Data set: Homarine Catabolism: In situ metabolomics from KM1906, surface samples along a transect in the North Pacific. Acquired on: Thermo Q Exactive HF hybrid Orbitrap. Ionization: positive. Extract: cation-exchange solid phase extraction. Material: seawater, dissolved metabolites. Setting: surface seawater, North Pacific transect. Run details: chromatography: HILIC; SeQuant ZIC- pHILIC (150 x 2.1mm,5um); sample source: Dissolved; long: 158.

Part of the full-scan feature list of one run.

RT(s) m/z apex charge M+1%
745 112.062 1.8e5 - -
745 119.069 1.4e5 - -
745 483.111 1.2e5 - -
745 434.138 1.2e5 - -
745 84.064 1.1e5 - -
745 100.113 1.1e5 - -
746 399.128 2.9e5 - -
746 461.129 2.5e5 - -
746 379.150 1.0e5 - -
748 98.072 1.8e5 - -
749 377.146 4.4e6 1 1
749 372.191 2.1e6 1 1
749 376.143 5.6e5 - -
749 371.187 2.8e5 - -
749 100.076 2.2e5 - -
749 731.303 1.8e5 - -
749 125.071 1.1e5 - -
751 393.120 1.2e5 - -
752 75.100 1.8e5 - -
753 521.180 1.5e5 - -
757 228.998 7.3e4 - -
758 167.023 4.4e5 1 5
758 75.056 2.3e5 - -
758 189.005 2.9e5 - -
762 173.031 4.7e5 1 4
764 195.013 1.8e5 - -
764 127.025 1.4e5 - -
764 238.976 1.2e5 - -
765 216.995 3.9e5 - -
768 100.076 1.9e5 - -
770 111.092 1.6e5 - -
771 123.041 1.6e5 - -
771 356.881 7.5e4 - -
772 300.885 7.8e4 - -
778 128.954 1.4e6 - -
778 234.918 9.9e4 - -
778 474.894 9.9e4 - -
778 203.956 9.0e4 - -
778 95.025 8.9e4 - -
779 168.946 1.0e5 - -
786 62.983 3.7e5 - -
787 75.056 2.3e5 - -
791 144.928 1.1e5 - -
792 391.285 4.1e5 1 25
793 400.888 2.5e5 - -
793 162.929 1.2e5 - -
794 111.092 1.6e5 - -
794 125.071 1.0e5 - -
794 478.866 6.8e4 - -
795 202.922 1.3e5 - -
795 84.064 1.1e5 - -
809 322.910 8.2e4 - -
811 61.040 3.0e5 - -
816 100.076 2.0e5 - -
827 396.916 1.6e5 - -
837 391.961 1.1e5 - -
842 246.965 2.3e5 1 8
842 287.991 1.9e5 1 11
843 268.947 6.8e4 - -
846 95.025 7.9e4 - -
847 100.076 1.8e5 - -
848 123.041 1.6e5 - -
859 75.100 1.8e5 - -
860 164.921 4.6e5 - -
860 100.076 2.5e5 - -
860 112.062 2.1e5 - -
860 95.050 1.5e5 - -
860 284.870 7.5e4 - -
862 240.957 7.0e4 - -
862 166.015 6.8e4 - -
864 119.069 1.5e5 - -
864 382.837 1.2e5 - -
864 240.906 7.4e4 - -
864 111.092 1.5e5 - -
864 285.964 7.7e4 - -
867 235.951 7.5e4 - -
868 61.040 2.9e5 - -
869 133.028 3.7e5 - -
869 137.983 3.1e5 - -
869 367.971 1.1e5 - -
870 252.977 2.3e5 - -
872 125.071 9.8e4 - -
872 372.927 8.2e4 - -
872 597.959 7.8e4 - -
873 248.022 2.0e5 - -
873 220.916 1.0e5 - -
873 482.966 9.2e4 - -
874 602.915 6.8e4 - -
876 257.933 1.8e5 - -
878 260.001 1.2e5 - -
879 142.939 7.0e5 - -
879 262.888 4.7e5 - -
879 100.076 2.1e5 - -
879 183.965 1.8e5 - -
879 125.071 9.6e4 - -
879 240.957 7.0e4 - -
880 284.870 8.0e4 - -
881 164.921 4.5e5 - -
882 204.913 7.1e4 - -
887 272.970 1.2e5 - -
